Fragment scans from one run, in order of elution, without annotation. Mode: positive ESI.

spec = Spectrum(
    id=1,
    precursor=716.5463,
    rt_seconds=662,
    peak_list=[(264.2617, 100), (265.2643, 22), (518.4791, 22), (252.2616, 21), (536.4886, 16), (282.2711, 12), (506.4770, 12), (519.4819, 10), (520.4915, 7), (184.0681, 7), (272.2508, 7), (698.5381, 6), (537.4891, 5), (253.2635, 5)]
)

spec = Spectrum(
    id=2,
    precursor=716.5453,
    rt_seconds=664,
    peak_list=[(264.2610, 100), (518.4780, 23), (252.2614, 20), (265.2639, 18), (536.4874, 14), (282.2710, 14), (519.4799, 10), (537.4905, 7), (506.4783, 6), (698.5363, 6), (520.4910, 5), (272.2499, 5)]
)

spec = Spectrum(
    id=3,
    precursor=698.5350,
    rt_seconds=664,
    peak_list=[(184.0677, 100), (264.2593, 25), (252.2602, 11), (518.4775, 9), (698.5352, 7), (124.9952, 7), (622.0113, 6), (265.2625, 5), (272.2513, 5), (519.4780, 5), (185.0724, 5), (198.9902, 5), (506.4788, 4), (536.4861, 4)]
)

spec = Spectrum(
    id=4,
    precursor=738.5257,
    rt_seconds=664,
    peak_list=[(738.5259, 100), (184.0686, 33), (597.4677, 4), (414.2016, 4), (355.1900, 4), (598.4799, 3), (185.0711, 3), (354.1870, 3), (703.5464, 2), (230.0395, 2), (301.1322, 2), (484.3070, 2), (131.0791, 2), (282.2696, 2)]
)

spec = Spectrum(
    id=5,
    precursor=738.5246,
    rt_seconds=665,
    peak_list=[(738.5252, 100), (184.0675, 46), (185.0715, 4), (414.2024, 4), (355.1855, 3), (610.4174, 3), (484.3133, 2), (598.4708, 2), (415.1923, 2), (416.1970, 2)]
)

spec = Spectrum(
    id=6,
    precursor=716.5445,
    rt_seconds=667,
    peak_list=[(264.2605, 100), (518.4758, 23), (252.2604, 19), (265.2633, 19), (536.4866, 15), (282.2704, 10), (519.4799, 10), (506.4769, 9), (698.5339, 6), (520.4893, 6), (537.4894, 6), (272.2494, 5), (253.2639, 4)]
)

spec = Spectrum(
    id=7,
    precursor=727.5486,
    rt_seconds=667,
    peak_list=[(184.0673, 100), (668.4777, 32), (544.4860, 24), (146.9763, 22), (727.5484, 16), (669.4790, 16), (545.4940, 9), (666.4568, 8), (185.0713, 5), (542.4695, 5), (670.4843, 4)]
)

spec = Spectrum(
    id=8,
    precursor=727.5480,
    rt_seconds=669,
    peak_list=[(184.0670, 100), (668.4775, 42), (544.4886, 33), (727.5477, 24), (146.9761, 22), (669.4793, 17), (545.4906, 14), (185.0712, 7), (543.4789, 5), (522.5073, 4), (542.4703, 4)]
)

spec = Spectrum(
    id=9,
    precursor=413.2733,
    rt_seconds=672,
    peak_list=[(413.2711, 100), (301.1459, 51), (184.0752, 31), (171.0069, 24), (410.4818, 20), (411.4764, 19), (302.1509, 19), (189.0208, 18), (216.1887, 16), (105.0766, 13), (363.2874, 13), (162.9485, 13), (192.1888, 13), (239.8116, 13)]
)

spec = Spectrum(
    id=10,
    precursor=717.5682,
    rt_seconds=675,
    peak_list=[(184.0697, 100), (264.2622, 66), (252.2618, 16), (518.4827, 15), (265.2645, 15), (536.4919, 10), (282.2722, 8), (185.0733, 7), (519.4843, 7)]
)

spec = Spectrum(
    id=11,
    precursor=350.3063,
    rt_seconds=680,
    peak_list=[(184.0801, 100), (264.2778, 21), (125.0049, 17)]
)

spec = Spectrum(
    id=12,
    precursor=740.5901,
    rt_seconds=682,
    peak_list=[(740.5883, 100), (184.0792, 47), (597.5058, 18), (680.5241, 15), (598.5117, 10), (274.1005, 9), (311.2693, 9), (556.5258, 8), (738.5679, 8), (351.2625, 7), (185.0813, 7), (280.2794, 7), (264.2787, 6), (599.5157, 6)]
)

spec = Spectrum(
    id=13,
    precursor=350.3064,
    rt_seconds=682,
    peak_list=[(184.0797, 100), (125.0031, 36), (264.2759, 33), (265.2809, 11), (96.0836, 8), (185.0824, 6), (270.2852, 6), (135.1204, 5), (95.0867, 5), (122.0846, 5), (266.2911, 5), (166.0661, 5), (190.9321, 5), (152.1500, 5)]
)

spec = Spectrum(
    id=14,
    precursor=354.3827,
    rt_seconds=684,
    peak_list=[(184.0781, 100), (354.3840, 94), (284.3028, 37), (125.0036, 18), (264.2764, 15), (185.0812, 13), (166.0666, 9), (104.1086, 8), (285.3036, 6), (230.1447, 4)]
)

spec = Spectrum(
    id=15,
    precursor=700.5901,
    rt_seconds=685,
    peak_list=[(184.0782, 100), (264.2764, 96), (265.2793, 20), (282.2874, 17), (252.2754, 17), (520.5234, 10), (682.5787, 9), (502.5133, 9), (125.0028, 6), (683.5757, 4), (283.2906, 4)]
)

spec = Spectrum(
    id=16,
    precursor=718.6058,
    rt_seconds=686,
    peak_list=[(184.0787, 100), (538.5348, 67), (539.5366, 22), (556.5452, 21), (284.3029, 18), (266.2913, 12), (272.2658, 10), (520.5227, 7), (557.5482, 6), (185.0821, 6), (540.5398, 5), (285.3067, 4)]
)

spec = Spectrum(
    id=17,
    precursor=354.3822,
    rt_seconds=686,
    peak_list=[(184.0780, 100), (354.3832, 95), (284.3026, 43), (185.0835, 11), (125.0039, 11), (264.2773, 8), (104.1111, 6), (266.2923, 5), (144.1419, 5), (125.1625, 5), (148.0916, 5)]
)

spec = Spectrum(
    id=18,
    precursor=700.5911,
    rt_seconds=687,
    peak_list=[(264.2761, 100), (184.0784, 44), (265.2791, 20), (282.2871, 14), (520.5225, 13), (252.2760, 8), (682.5830, 7), (502.5096, 5)]
)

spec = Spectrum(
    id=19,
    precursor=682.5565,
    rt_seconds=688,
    peak_list=[(340.3549, 100), (341.3559, 43), (264.2674, 20), (184.0682, 18), (265.2731, 11), (383.2224, 9), (309.1647, 9), (353.2716, 9), (100.0401, 9), (125.0161, 9), (679.4977, 9), (281.2557, 8), (144.0698, 8), (335.1581, 8)]
)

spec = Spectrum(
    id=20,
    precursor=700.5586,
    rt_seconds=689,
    peak_list=[(264.2636, 100), (184.0695, 23), (265.2669, 19), (282.2731, 13), (520.4969, 13), (252.2637, 11), (502.4874, 6), (682.5484, 5), (521.5003, 4)]
)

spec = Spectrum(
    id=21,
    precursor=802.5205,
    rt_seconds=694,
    peak_list=[(184.0699, 100), (619.4605, 28), (146.9786, 21), (743.4453, 19), (802.5231, 19), (620.4621, 13), (744.4552, 9), (619.5118, 7), (185.0737, 5)]
)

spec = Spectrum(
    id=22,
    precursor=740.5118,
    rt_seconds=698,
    peak_list=[(599.4943, 100), (600.4974, 40), (184.0701, 17), (263.2336, 12), (601.5015, 9), (306.2759, 7), (337.2658, 7)]
)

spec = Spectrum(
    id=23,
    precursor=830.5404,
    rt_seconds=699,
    peak_list=[(184.0696, 100), (146.9787, 33), (645.4694, 25), (828.5312, 20), (769.4643, 18), (646.4744, 14), (770.4637, 10), (489.3415, 9), (830.5468, 8), (500.2993, 8), (623.4902, 7), (613.3323, 5), (185.0695, 5), (647.4780, 5)]
)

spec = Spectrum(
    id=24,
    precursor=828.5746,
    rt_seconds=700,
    peak_list=[(184.0787, 100), (645.5028, 89), (828.5746, 71), (146.9859, 70), (646.5067, 42), (769.5000, 42), (770.5021, 26), (623.5189, 13), (647.5074, 11), (337.2832, 10), (329.1210, 8), (559.3351, 8), (500.3263, 8), (376.1242, 7)]
)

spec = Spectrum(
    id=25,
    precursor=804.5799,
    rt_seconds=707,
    peak_list=[(184.0800, 100), (146.9868, 27), (804.5791, 17), (621.5075, 16), (745.5034, 11), (622.5106, 8), (599.5236, 6), (746.5063, 5)]
)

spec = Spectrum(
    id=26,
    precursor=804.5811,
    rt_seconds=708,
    peak_list=[(184.0804, 100), (146.9874, 36), (621.5074, 24), (804.5804, 20), (745.5049, 14), (622.5116, 10), (599.5241, 10), (746.5096, 6)]
)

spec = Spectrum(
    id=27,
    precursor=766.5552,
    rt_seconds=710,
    peak_list=[(623.5177, 100), (184.0779, 88), (624.5211, 50), (146.9857, 27), (583.4861, 24), (707.4810, 23), (766.5543, 22), (625.5264, 19), (561.5046, 12), (109.1030, 11), (185.0819, 10), (147.1202, 10), (313.2822, 10), (354.2863, 9)]
)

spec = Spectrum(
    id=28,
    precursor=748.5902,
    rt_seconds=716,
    peak_list=[(184.0887, 100), (361.3036, 61), (359.2868, 25), (362.3069, 15), (185.0914, 14), (388.2941, 12), (745.6190, 9), (269.2509, 9), (607.5551, 8), (147.1293, 8), (389.2946, 8), (203.1965, 7), (121.1105, 6), (119.0957, 5)]
)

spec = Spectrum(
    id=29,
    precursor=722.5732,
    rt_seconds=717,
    peak_list=[(184.0887, 100), (359.2888, 50), (364.2891, 21), (185.0900, 18), (337.3029, 16), (583.5567, 16), (201.1792, 12), (361.3056, 11), (93.0783, 11), (360.2943, 10), (266.3071, 8), (129.0629, 8), (584.5554, 8), (279.2902, 7)]
)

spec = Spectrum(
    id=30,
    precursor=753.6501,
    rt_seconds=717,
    peak_list=[(184.0886, 100), (694.5685, 13), (570.5691, 13), (571.5714, 5), (695.5755, 5), (753.6500, 5), (185.0926, 5)]
)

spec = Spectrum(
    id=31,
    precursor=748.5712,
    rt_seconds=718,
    peak_list=[(184.0836, 100), (359.2787, 50), (361.2942, 47), (185.0859, 20), (362.3004, 15), (607.5375, 14), (390.2984, 14), (388.2839, 13), (360.2838, 12), (159.1271, 11), (203.1894, 9), (147.1257, 9), (609.5533, 9), (133.1070, 9)]
)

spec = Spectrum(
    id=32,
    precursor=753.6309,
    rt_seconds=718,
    peak_list=[(184.0836, 100), (694.5540, 16), (570.5549, 13), (753.6295, 8), (695.5601, 7), (146.9903, 7), (185.0893, 5), (571.5551, 4)]
)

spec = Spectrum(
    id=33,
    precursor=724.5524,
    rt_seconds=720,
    peak_list=[(337.2851, 100), (359.2691, 39), (583.5286, 25), (146.9881, 24), (338.2888, 22), (545.4727, 21), (121.1056, 18), (669.4685, 17), (587.5193, 17), (184.0807, 17), (388.2805, 14), (364.2745, 13), (666.5086, 10), (584.5358, 9)]
)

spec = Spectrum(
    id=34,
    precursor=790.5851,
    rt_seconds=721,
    peak_list=[(184.0838, 100), (649.5571, 80), (650.5601, 36), (146.9895, 21), (609.5190, 10), (651.5583, 10), (733.5207, 10), (185.0862, 8), (729.5270, 7), (339.3105, 7), (587.5340, 6), (730.5205, 6), (121.1080, 5), (224.1157, 5)]
)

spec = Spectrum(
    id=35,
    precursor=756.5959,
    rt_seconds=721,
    peak_list=[(184.0844, 100), (146.9895, 22), (754.5762, 14), (695.5012, 10), (571.5029, 10), (549.5209, 8), (572.5060, 7), (185.0878, 6), (570.5540, 6), (696.5085, 6), (695.5537, 6), (694.5565, 6), (571.5552, 5), (756.5994, 5)]
)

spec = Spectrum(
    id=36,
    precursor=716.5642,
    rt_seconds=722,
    peak_list=[(184.0841, 100), (575.5367, 92), (576.5409, 34), (577.5427, 14), (237.2315, 10), (121.1123, 8), (264.2848, 6), (239.2495, 6), (107.0895, 6), (265.2675, 6), (306.3002, 5), (263.2522, 5), (95.0918, 5), (219.2219, 5)]
)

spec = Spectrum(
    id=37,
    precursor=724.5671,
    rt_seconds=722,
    peak_list=[(337.2941, 100), (184.0848, 44), (359.2833, 33), (338.2943, 31), (388.2888, 24), (146.9911, 24), (669.4858, 18), (266.3065, 17), (523.5003, 16), (361.2953, 16), (335.2754, 15), (585.5480, 14), (583.5430, 14), (282.2964, 13)]
)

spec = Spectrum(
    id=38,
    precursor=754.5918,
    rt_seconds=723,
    peak_list=[(184.0867, 100), (146.9925, 54), (754.5914, 33), (571.5114, 32), (695.5153, 23), (549.5281, 17), (572.5152, 12), (570.5637, 11), (696.5166, 9), (694.5657, 9), (185.0914, 7), (337.2982, 6), (571.5636, 5), (550.5331, 4)]
)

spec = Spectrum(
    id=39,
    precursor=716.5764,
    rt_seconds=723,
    peak_list=[(575.5458, 100), (184.0872, 46), (576.5486, 43), (577.5508, 10), (109.1084, 9), (263.2522, 6), (306.3011, 6), (239.2546, 6), (95.0919, 5), (219.2260, 5), (135.1257, 5), (575.6203, 4)]
)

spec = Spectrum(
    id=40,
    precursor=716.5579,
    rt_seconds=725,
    peak_list=[(575.5314, 100), (576.5352, 35), (184.0828, 23), (577.5382, 9), (263.2480, 6), (239.2475, 6), (123.1228, 5), (337.2903, 5)]
)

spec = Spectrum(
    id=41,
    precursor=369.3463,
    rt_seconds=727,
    peak_list=[(147.1143, 100), (161.1296, 77), (135.1143, 46), (369.3453, 41), (109.0989, 40), (133.0985, 32), (175.1448, 31), (105.0680, 29), (119.0833, 28), (107.0835, 26), (149.1297, 25), (215.1762, 20), (121.0985, 20), (201.1602, 19)]
)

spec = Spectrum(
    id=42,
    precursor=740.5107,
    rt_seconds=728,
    peak_list=[(184.0699, 100), (599.4921, 37), (313.2675, 21), (600.4960, 14), (601.5045, 11), (239.2315, 4), (314.2695, 4), (185.0747, 4)]
)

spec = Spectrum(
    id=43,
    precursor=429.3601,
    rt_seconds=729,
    peak_list=[(165.0863, 100), (163.1060, 22), (191.1007, 20), (177.0847, 20), (205.1156, 17), (429.3600, 15), (149.0925, 14), (219.1299, 11), (166.0894, 9), (175.1062, 8), (137.0917, 7), (201.1201, 6), (164.1094, 5), (187.1061, 4)]
)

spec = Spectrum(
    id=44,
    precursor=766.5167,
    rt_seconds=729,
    peak_list=[(625.5007, 100), (184.0678, 62), (626.5038, 47), (339.2794, 39), (340.2828, 10), (627.5062, 9), (203.1735, 8), (330.2702, 7), (265.2456, 6), (361.2627, 4), (121.0974, 4)]
)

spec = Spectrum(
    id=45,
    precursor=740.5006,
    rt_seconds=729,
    peak_list=[(184.0682, 100), (599.4855, 27), (601.5004, 16), (600.4872, 13), (313.2630, 10), (602.5035, 6), (185.0703, 5)]
)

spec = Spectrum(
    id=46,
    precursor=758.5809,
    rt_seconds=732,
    peak_list=[(184.0783, 100), (758.5782, 23), (185.0785, 22), (125.0011, 7)]
)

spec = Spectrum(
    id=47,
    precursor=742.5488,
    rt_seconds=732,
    peak_list=[(184.0750, 100), (601.5236, 78), (602.5261, 36), (599.5066, 10), (603.5300, 7), (185.0785, 6), (263.2404, 6), (121.1010, 5), (306.2823, 5), (265.2549, 5), (600.5156, 5), (109.1005, 5), (313.2773, 5), (337.2783, 5)]
)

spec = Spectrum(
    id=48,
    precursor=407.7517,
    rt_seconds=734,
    peak_list=[(170.9962, 100), (184.0742, 91), (181.0283, 66), (185.0114, 64), (152.9947, 62), (163.0158, 61), (225.0416, 60), (124.9996, 57), (270.0171, 55), (184.9878, 53), (189.0088, 53), (199.0064, 48), (157.0194, 47), (169.0152, 46)]
)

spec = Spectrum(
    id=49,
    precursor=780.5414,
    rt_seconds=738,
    peak_list=[(184.0715, 100), (146.9795, 22), (780.5402, 16), (597.4773, 14), (721.4679, 12), (598.4802, 5), (722.4705, 5), (185.0738, 5), (575.4957, 5)]
)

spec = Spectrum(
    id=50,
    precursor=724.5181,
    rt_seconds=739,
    peak_list=[(361.2691, 100), (184.0707, 52), (364.2561, 31), (362.2724, 27), (203.1761, 19), (279.2633, 18), (266.2798, 14), (185.0743, 10), (133.0988, 10), (583.4979, 10), (119.0833, 9), (269.2217, 7), (131.0823, 6), (107.0840, 6)]
)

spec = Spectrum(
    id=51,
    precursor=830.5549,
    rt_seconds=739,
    peak_list=[(184.0709, 100), (647.4911, 73), (146.9794, 60), (830.5543, 59), (771.4816, 59), (648.4942, 41), (772.4854, 25), (625.5090, 15), (626.5117, 15), (773.4882, 10), (339.2823, 10), (649.4973, 8), (185.0712, 8), (147.0082, 7)]
)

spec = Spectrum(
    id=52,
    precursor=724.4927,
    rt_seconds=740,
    peak_list=[(361.2567, 100), (184.0644, 33), (364.2431, 27), (362.2585, 24), (279.2536, 16), (266.2708, 14), (203.1696, 14), (269.2125, 8), (583.4791, 8), (365.2452, 6), (121.0944, 6), (119.0793, 6), (133.0936, 5), (330.2616, 5)]
)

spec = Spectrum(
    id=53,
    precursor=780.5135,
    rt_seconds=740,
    peak_list=[(184.0648, 100), (146.9747, 22), (780.5140, 15), (597.4561, 14), (721.4427, 11), (575.4738, 7), (598.4579, 6), (722.4446, 5)]
)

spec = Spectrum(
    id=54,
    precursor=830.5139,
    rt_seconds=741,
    peak_list=[(184.0614, 100), (647.4587, 48), (830.5132, 37), (146.9715, 31), (771.4451, 28), (648.4650, 22), (772.4475, 16), (649.4662, 9), (625.4785, 7)]
)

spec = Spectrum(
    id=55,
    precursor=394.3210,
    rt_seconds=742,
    peak_list=[(394.3218, 100), (134.0861, 17), (184.0584, 3), (149.1246, 3), (322.2325, 3), (107.1299, 2), (170.9809, 2), (177.1554, 2), (193.0199, 2), (156.9685, 2), (303.9645, 2), (323.2389, 2), (271.9698, 2), (177.0231, 2)]
)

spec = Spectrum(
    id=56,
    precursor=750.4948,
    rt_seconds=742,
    peak_list=[(387.2649, 100), (388.2689, 30), (385.2468, 27), (184.0616, 23), (364.2372, 21), (279.2507, 14), (386.2516, 13), (266.2664, 12), (609.4858, 11), (361.2522, 11), (747.4592, 11), (121.0919, 9), (119.0744, 8), (389.2720, 8)]
)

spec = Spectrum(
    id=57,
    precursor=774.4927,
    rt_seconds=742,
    peak_list=[(385.2492, 100), (184.0614, 33), (386.2518, 21), (390.2507, 14), (635.5013, 10), (391.2552, 8), (146.9732, 8), (354.2553, 7), (157.0929, 7), (131.0799, 7), (147.1068, 6), (117.0630, 5), (200.1404, 5), (292.2842, 5)]
)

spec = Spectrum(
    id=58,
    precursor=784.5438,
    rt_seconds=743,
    peak_list=[(184.0653, 100), (784.5419, 13), (185.0664, 12)]
)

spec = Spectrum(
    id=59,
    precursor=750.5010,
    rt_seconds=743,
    peak_list=[(387.2677, 100), (388.2699, 34), (361.2530, 26), (184.0618, 23), (364.2398, 22), (279.2530, 20), (362.2552, 14), (385.2517, 12), (609.4876, 11), (135.1091, 9), (266.2687, 9), (389.2748, 9), (133.0950, 7), (390.2549, 7)]
)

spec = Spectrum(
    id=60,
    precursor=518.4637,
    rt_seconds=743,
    peak_list=[(262.2374, 100), (263.2423, 24), (280.2474, 14), (250.2379, 14), (264.2537, 10), (281.2569, 8), (184.0653, 7), (282.2620, 7), (81.8920, 6), (444.3083, 6), (194.1776, 6), (251.2411, 5), (109.0973, 5), (284.2928, 5)]
)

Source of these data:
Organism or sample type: Homo sapiens
Mass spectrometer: maXis
Method: organic extract, maXis
Material: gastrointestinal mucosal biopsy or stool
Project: Human dataset
MassIVE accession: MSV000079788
